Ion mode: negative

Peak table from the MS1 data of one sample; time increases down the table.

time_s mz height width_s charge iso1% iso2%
328 679.161 1.6e1 7 - - -
328 739.086 1.1e1 5 - - -
328 841.327 9.1e0 7 - - -
329 901.281 1.9e1 4 - - -
329 871.263 1.6e1 3 - - -
329 134.990 1.4e1 8 - - -
329 681.377 5.3e1 3 1 37 -
329 537.334 1.4e1 8 - - -
330 100.935 1.1e1 6 - - -
330 101.945 9.1e0 8 - - -
330 826.314 1.3e1 3 - - -
330 753.257 1.3e1 7 - - -
331 187.101 2.0e1 3 - - -
331 537.325 1.5e1 9 - - -
332 385.147 2.5e1 4 - - -
332 479.106 2.2e1 5 - - -
332 826.334 1.8e1 6 - - -
332 869.321 1.6e1 6 - - -
332 112.994 1.4e1 4 - - -
332 133.014 1.2e1 7 - - -
332 118.994 8.7e0 6 - - -
332 535.311 5.7e1 5 - - -
332 501.174 2.3e1 4 - - -
332 463.096 1.9e1 4 - - -
332 183.016 1.6e1 4 - - -
333 535.320 5.7e1 9 - - -
333 257.132 2.5e1 5 - - -
333 805.300 9.1e0 3 - - -
333 851.302 1.6e1 4 - - -
334 757.239 7.1e1 8 1 40 -
334 206.980 1.7e1 4 - - -
334 173.875 1.0e1 6 - - -
334 723.377 8.4e0 3 - - -
335 753.246 1.5e1 4 - - -
336 480.097 1.5e1 4 - - -
336 117.934 1.3e1 9 - - -
336 751.268 9.1e0 3 - - -
336 821.345 8.1e0 4 - - -
337 869.306 1.5e1 3 - - -
337 593.168 4.7e1 5 - - -
338 554.112 1.0e1 4 - - -
338 134.993 1.0e1 10 - - -
338 115.925 1.9e1 6 - - -
339 523.353 6.0e1 6 - - -
339 619.332 1.8e1 5 - - -
339 174.882 1.2e1 3 - - -
340 387.172 3.5e1 5 - - -
340 162.983 1.2e1 5 - - -
340 777.298 1.6e1 6 - - -
340 533.300 1.3e1 5 - - -
340 100.933 1.2e1 9 - - -
340 207.111 1.1e1 3 - - -
341 678.156 2.2e1 6 - - -
341 179.110 1.1e1 6 - - -
342 543.175 6.3e1 5 - - -
342 146.942 2.4e1 5 - - -
342 183.021 1.6e1 11 - - -
342 173.879 1.0e1 3 - - -
343 102.952 2.9e1 15 - - -
343 478.087 4.4e1 3 - - -
343 575.143 2.4e1 4 - - -
343 427.174 2.4e1 5 - - -
343 523.344 2.1e1 3 - - -
344 494.108 4.9e1 5 - - -
344 521.335 4.6e1 5 1 40 -
344 775.324 4.6e1 4 - - -
344 603.293 3.8e1 4 - - -
344 587.162 3.4e1 5 - - -
344 604.281 1.3e1 4 - - -
344 716.167 9.3e0 4 - - -
345 663.274 5.1e1 4 - - -
345 601.270 4.9e1 4 1 33 -
345 734.107 3.4e1 4 - - -
345 546.108 2.5e1 3 - - -
346 462.096 7.5e1 5 - - -
346 1237.266 2.3e1 4 - - -
346 613.162 3.5e1 3 - - -
346 839.295 2.9e1 7 - - -
346 554.113 1.5e1 4 - - -
346 592.720 9.1e0 4 - - -
347 717.100 4.0e1 6 - - -
347 745.321 3.4e1 4 - - -
347 605.166 1.4e1 3 - - -
347 763.316 3.5e1 5 - - -
347 779.317 3.1e1 10 - - -
347 777.304 2.3e1 5 - - -
347 639.175 1.7e1 3 - - -
347 146.944 1.2e1 4 - - -
347 793.285 8.1e0 6 - - -
348 780.303 1.6e1 4 - - -
348 746.313 1.5e1 5 - - -
348 621.331 1.2e1 5 - - -
349 146.940 1.6e1 10 - - -
350 745.306 2.4e1 3 - - -
350 206.980 1.3e1 9 - - -
350 218.870 1.0e1 3 - - -
350 520.046 1.9e1 3 - - -
350 619.341 1.6e1 4 - - -
350 757.237 1.3e1 6 - - -
351 819.273 1.4e1 5 - - -
